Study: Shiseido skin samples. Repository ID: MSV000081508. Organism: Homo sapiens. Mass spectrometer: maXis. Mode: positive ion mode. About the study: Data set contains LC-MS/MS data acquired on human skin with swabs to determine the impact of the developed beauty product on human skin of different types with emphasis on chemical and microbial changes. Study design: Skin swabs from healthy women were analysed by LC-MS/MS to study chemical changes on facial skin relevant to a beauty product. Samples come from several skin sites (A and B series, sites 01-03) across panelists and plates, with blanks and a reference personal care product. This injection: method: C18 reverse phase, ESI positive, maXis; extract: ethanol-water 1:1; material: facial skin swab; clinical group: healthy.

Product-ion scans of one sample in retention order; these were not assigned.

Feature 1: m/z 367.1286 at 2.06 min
strong (>30%): 321.122
medium (5-30%): 189.044 233.071 251.079 277.097 322.126
weak (<5%): 207.050

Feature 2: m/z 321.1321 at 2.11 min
strong (>30%): 321.131
medium (5-30%): 121.062 136.077 304.154
weak (<5%): 91.061 158.119 176.075 178.092 207.918 233.082 233.908 233.941 242.936 269.922 274.917 277.095 278.919 299.888 299.914 303.044 304.127 305.157

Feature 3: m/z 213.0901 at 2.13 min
strong (>30%): 213.088
medium (5-30%): 133.981 142.986 145.014 145.049 154.058 160.062 170.965 182.070 183.071 184.936 188.985 189.980 190.949 191.074 191.935 196.968 202.954 210.081
weak (<5%): 195.020 195.138 198.915

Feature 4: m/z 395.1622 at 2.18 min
strong (>30%): 395.165
medium (5-30%): 187.152 237.066 243.085 282.913 301.907 306.906 307.103 312.913 316.966 319.323 336.840 349.870 351.130 352.935 366.029 368.882 369.361 393.191 393.298
weak (<5%): 351.880 370.896

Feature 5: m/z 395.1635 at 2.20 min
strong (>30%): 395.165
medium (5-30%): 193.948 206.075 207.053 214.926 256.890 263.875 271.921 275.847 281.087 311.166 324.823 326.910 330.892 363.007 363.187 364.861 376.908 377.895
weak (<5%): 171.030 198.079 324.871

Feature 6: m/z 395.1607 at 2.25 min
strong (>30%): 395.159
medium (5-30%): 197.073 233.070 264.079 301.903 306.858 324.005 325.206 333.115 337.192 338.088 339.108 346.856 350.860 356.892 358.891 371.351 374.922 377.887 380.333 387.362 393.220

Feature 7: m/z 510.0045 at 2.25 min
strong (>30%): 417.140 507.494
medium (5-30%): 173.989 224.956 268.066 271.048 349.178 372.812 375.047 376.299 377.791 391.250 395.979 424.018 433.270 437.804 445.858 453.247 483.800 498.491 507.269 508.121

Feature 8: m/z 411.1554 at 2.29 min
strong (>30%): 365.148
medium (5-30%): 233.070 277.097 321.119 366.151
weak (<5%): 189.044 207.056 251.079

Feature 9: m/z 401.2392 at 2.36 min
strong (>30%): 89.063 101.060 133.086 145.084 177.114 189.113 251.149
medium (5-30%): 89.085 95.085 100.056 179.123 190.115 195.122 236.909 239.154 242.148 272.885 312.862 364.106 372.877 380.900 399.362

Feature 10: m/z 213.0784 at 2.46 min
strong (>30%): 182.934 213.075
medium (5-30%): 133.981 134.942 167.065 168.054 172.969 188.975 191.062 193.947 195.126 202.951 205.026 206.982 210.954
weak (<5%): 178.961 191.934 210.033

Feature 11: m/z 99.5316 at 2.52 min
strong (>30%): 79.020 88.023
medium (5-30%): 97.028

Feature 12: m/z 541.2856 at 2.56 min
strong (>30%): 541.281
medium (5-30%): 95.013 297.341 507.499 508.006 519.497 539.186
weak (<5%): 324.846 334.405 342.828 353.834 403.834 428.874 448.945 475.461 499.161 501.310 502.938 510.753 514.790 519.007 520.988

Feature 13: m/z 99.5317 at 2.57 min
strong (>30%): 88.026
medium (5-30%): 91.027 97.009

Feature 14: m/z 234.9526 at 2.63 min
strong (>30%): 234.952
medium (5-30%): 84.960 133.067 164.928 180.918 193.946 198.934 206.989 208.924 216.942 225.063
weak (<5%): 199.933 200.060 217.062

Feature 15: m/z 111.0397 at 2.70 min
strong (>30%): 88.024 92.983 99.012
medium (5-30%): 79.019 85.963

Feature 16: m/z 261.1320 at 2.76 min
strong (>30%): 261.132
medium (5-30%): 176.901 202.887 233.076 257.930
weak (<5%): 162.000 191.151 200.925 236.907 248.937 250.973

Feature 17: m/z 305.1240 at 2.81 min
strong (>30%): 155.921 158.995 163.026 189.046 206.888 212.864 233.065 242.918 258.093 259.081 268.920 271.079 273.916 282.123 283.128 286.924 289.181 289.993 294.162 302.918 303.141 303.193

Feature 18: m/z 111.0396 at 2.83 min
strong (>30%): 88.025 97.030 99.012
medium (5-30%): 87.004

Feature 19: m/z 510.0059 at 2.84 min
strong (>30%): 498.497 507.502
medium (5-30%): 95.012 171.075 193.123 274.976 310.907 315.879 322.931 327.032 343.200 348.277 373.362 431.283 435.067 437.780 445.193 488.847 490.817 498.993 499.496 507.986

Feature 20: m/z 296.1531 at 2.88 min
strong (>30%): 296.151
medium (5-30%): 193.066 266.953 274.916 294.145
weak (<5%): 88.984 89.059 140.054 194.907 199.035 204.102 212.917 219.084 219.102 237.070 242.869 251.116 252.080 260.927 272.126 276.900 281.930

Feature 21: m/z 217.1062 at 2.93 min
strong (>30%): 217.105
medium (5-30%): 84.961 100.035 157.062 175.043 198.960 198.993 199.997
weak (<5%): 140.998 157.179 171.996 184.078 195.078

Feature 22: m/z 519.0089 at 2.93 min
strong (>30%): 498.494 507.497
medium (5-30%): 247.932 285.815 321.930 401.833 411.470 438.858 442.482 451.834 453.951 459.834 462.191 473.935 474.792 488.292 500.256 504.008 508.003 508.500 510.819 516.562

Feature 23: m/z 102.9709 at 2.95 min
strong (>30%): 84.960
medium (5-30%): 79.020 85.960 89.026 102.972

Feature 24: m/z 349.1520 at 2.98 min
strong (>30%): 99.984 219.016 229.147 230.152 232.931 233.072 251.910 252.967 258.136 258.931 299.900 303.884 304.835 313.876 326.151 329.129 331.921 333.197 334.396 336.878 337.393
medium (5-30%): 325.194

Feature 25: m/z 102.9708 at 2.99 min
strong (>30%): 84.961
medium (5-30%): 79.018 84.987 88.022 90.022 102.970

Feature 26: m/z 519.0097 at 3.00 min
strong (>30%): 498.494 498.986 507.502
medium (5-30%): 226.923 230.120 261.918 272.909 275.174 308.906 321.930 442.487 470.982 480.124 493.476 499.520 507.959 508.008 508.039 508.493 509.995 514.245 516.208

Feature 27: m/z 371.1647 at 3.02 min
strong (>30%): 348.162 348.664
medium (5-30%): 189.041 207.055 233.069 251.079 277.100 278.100 321.120 349.181
weak (<5%): 225.063 337.164 347.142 350.155

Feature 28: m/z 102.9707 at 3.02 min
strong (>30%): 84.959 102.970
medium (5-30%): 79.020 91.020 97.027

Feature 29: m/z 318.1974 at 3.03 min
strong (>30%): 89.059 133.085 177.116
medium (5-30%): 90.062 107.072 133.063 167.071 175.090 204.058 205.063 206.001 221.924 223.941 231.889 241.034 261.083 270.909 284.175 288.088 297.091 306.102 310.908

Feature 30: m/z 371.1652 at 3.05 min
strong (>30%): 348.161
medium (5-30%): 189.051 205.034 251.083 266.934 277.161 278.234 308.114 316.155 317.808 322.893 326.156 331.866 332.874 342.863 348.679 351.994 354.889 362.882 365.194 369.227 369.295

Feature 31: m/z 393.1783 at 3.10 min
strong (>30%): 370.173 370.674
medium (5-30%): 189.041 207.053 233.068 251.080 259.086 277.094 303.113 326.147 348.669 370.115 371.175
weak (<5%): 181.042 227.187 295.112 318.872 321.125 347.148 348.161 356.902 359.701

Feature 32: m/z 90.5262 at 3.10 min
strong (>30%): 79.017 88.025 90.524

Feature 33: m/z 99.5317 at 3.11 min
strong (>30%): 88.022
medium (5-30%): 79.018 80.992 82.113 97.025

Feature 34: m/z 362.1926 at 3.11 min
strong (>30%): 362.191
medium (5-30%): 89.057 338.882 359.685 360.177
weak (<5%): 108.072 133.087 198.084 202.027 202.951 234.872 238.962 294.146 300.874 301.957 303.193 306.905 307.338 314.875 338.174 359.222 360.686

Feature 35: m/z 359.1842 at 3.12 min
strong (>30%): 359.182
medium (5-30%): 89.053 189.055 199.182 227.176 235.908 240.109 249.123 250.952 251.070 260.907 262.920 270.896 272.828 297.185 322.865 337.674 339.867 341.379 346.879 351.201 357.334

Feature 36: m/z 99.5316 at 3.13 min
strong (>30%): 79.020 88.023 97.028
medium (5-30%): 91.025

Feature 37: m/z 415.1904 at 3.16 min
strong (>30%): 233.070 392.188 392.686
medium (5-30%): 181.037 189.044 207.054 225.068 251.080 277.095 303.108 348.159 370.184 378.871 381.199 381.701 384.203 393.187 394.174
weak (<5%): 234.076 305.121 306.349 314.845

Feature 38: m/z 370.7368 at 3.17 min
strong (>30%): 89.060 133.087
medium (5-30%): 128.987 156.081 177.118 200.128 210.115 211.022 243.153 267.862 275.839 288.890 311.173 315.838 327.202 332.386 341.870 350.910 354.225 354.882 354.910 356.873

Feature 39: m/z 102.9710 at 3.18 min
strong (>30%): 84.959 97.029 102.972
medium (5-30%): 86.980

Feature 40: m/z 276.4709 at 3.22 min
strong (>30%): 145.024 176.900 189.043 196.088 207.053 212.919 218.104 218.929 233.068 234.948 240.932 248.940 249.909 251.079 251.903 252.079 252.967 258.906 262.130 266.951 269.898
medium (5-30%): 198.945

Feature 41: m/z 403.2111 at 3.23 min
strong (>30%): 403.209
medium (5-30%): 89.059 133.086 233.069 381.193
weak (<5%): 144.089 177.109 189.045 196.085 218.095 221.139 262.123 271.134 283.180 314.143 330.209 338.873 368.871 381.699 382.207 385.245 395.735

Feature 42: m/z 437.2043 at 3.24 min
strong (>30%): 414.201 414.702
medium (5-30%): 149.072 153.059 189.047 207.052 219.150 251.083 277.098 302.891 321.121 339.950 377.857 392.697 396.849 399.888 403.245 404.209 406.713 412.186 415.211 435.193

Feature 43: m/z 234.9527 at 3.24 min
strong (>30%): 234.951
medium (5-30%): 184.944 198.929 199.930 200.947 207.056 211.961 217.110 223.943
weak (<5%): 114.153 181.037 225.074

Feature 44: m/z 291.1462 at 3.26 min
strong (>30%): 291.145
medium (5-30%): 196.086 207.054 233.071 240.113 251.079 277.095
weak (<5%): 137.066 152.058 181.046 189.042 218.100 230.926 232.943 233.924 250.934 259.086 260.911 262.131 271.130 277.905 289.127

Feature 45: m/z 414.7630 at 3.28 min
strong (>30%): 89.059 102.068 133.085 177.110 188.100 210.117 221.136 283.175 368.875 396.875
medium (5-30%): 131.070 164.109 195.121 207.065 265.163 314.846 358.152 360.885 374.810 375.198 378.862 396.353

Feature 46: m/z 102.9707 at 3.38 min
strong (>30%): 84.960
medium (5-30%): 79.018 88.023 102.970

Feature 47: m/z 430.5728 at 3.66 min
strong (>30%): 89.060 133.086 177.113
medium (5-30%): 124.080 134.089 144.076 155.100 164.104 166.091 174.073 175.095 188.104 196.085 199.124 210.117 221.139 232.132 239.145 265.164 277.091 283.174 327.204

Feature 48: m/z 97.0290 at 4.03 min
strong (>30%): 79.005

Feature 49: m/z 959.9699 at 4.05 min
strong (>30%): 959.967
medium (5-30%): 209.075 285.018 364.113 365.157 387.070 395.207 505.108 508.051 583.133 643.198 652.174 686.174 772.930 796.627 885.678 917.417 919.070 935.392 955.883 957.041 957.430

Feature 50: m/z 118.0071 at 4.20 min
strong (>30%): 100.030 101.028

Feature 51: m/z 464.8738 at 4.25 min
strong (>30%): 89.056 101.059 102.070 133.084 177.112 178.119 350.874 356.812 368.893 386.888 392.837 394.837 410.413 410.858 428.858 430.684 446.852 463.270 464.869
medium (5-30%): 221.104 375.189 446.334

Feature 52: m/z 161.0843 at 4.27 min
strong (>30%): 84.963 117.044 125.987 131.975 143.980 143.996
medium (5-30%): 97.989 141.954

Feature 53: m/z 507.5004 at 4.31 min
strong (>30%): 89.057 133.086 175.094 177.109 196.088 433.947 498.493 505.287 507.497
medium (5-30%): 95.014 145.085 183.082 233.045 233.073 240.155 251.071 276.151 283.182 313.863 330.959 339.912 417.845

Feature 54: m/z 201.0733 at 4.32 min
strong (>30%): 201.075
medium (5-30%): 165.139 170.959 176.982 183.103 187.116 194.991
weak (<5%): 165.171

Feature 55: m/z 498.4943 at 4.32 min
strong (>30%): 89.061 95.023 247.922 259.081 278.195 306.238 363.160 387.473 427.507 453.484 457.319 483.071 488.218
medium (5-30%): 133.062 175.095 251.075 282.920 283.161 355.016 365.115 427.122 439.318

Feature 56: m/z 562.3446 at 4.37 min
strong (>30%): 89.058 103.074 133.087 147.103 151.067 177.109 192.095 276.157 302.870 349.906 352.862 388.895 389.907 396.343 397.357 407.223 467.315 482.815 496.837 498.811 524.787 525.784

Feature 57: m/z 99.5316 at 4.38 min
strong (>30%): 88.023 97.028
medium (5-30%): 78.999 79.018 80.992

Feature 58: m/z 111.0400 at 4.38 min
strong (>30%): 88.025 97.030
medium (5-30%): 87.002 91.027 100.138 111.038
weak (<5%): 100.051

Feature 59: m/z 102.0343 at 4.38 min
strong (>30%): 79.018 84.959 88.023 97.028
medium (5-30%): 91.023

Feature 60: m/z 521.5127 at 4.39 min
strong (>30%): 498.489 507.499
medium (5-30%): 95.012 133.091 280.999 329.893 349.894 349.919 371.985 404.991 410.486 451.500 461.147 462.426 488.815 498.994 508.012 509.482 509.997 512.432 516.507 519.783

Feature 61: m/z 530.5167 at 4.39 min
strong (>30%): 103.073 167.085 187.044 228.915 244.913 248.922 254.880 263.917 291.890 407.095 408.853 413.126 425.262 453.951 464.129 466.105 468.890 470.272 471.088 493.818 507.491 516.503

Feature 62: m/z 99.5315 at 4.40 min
strong (>30%): 79.017 88.023 97.027
medium (5-30%): 77.996 91.024 96.012 97.006

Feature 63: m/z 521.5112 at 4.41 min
strong (>30%): 498.495 507.497
medium (5-30%): 189.045 219.020 247.931 248.923 254.911 292.899 293.901 328.099 343.382 348.139 417.937 433.902 440.696 442.197 471.350 472.352 498.536 498.994 510.002 519.024
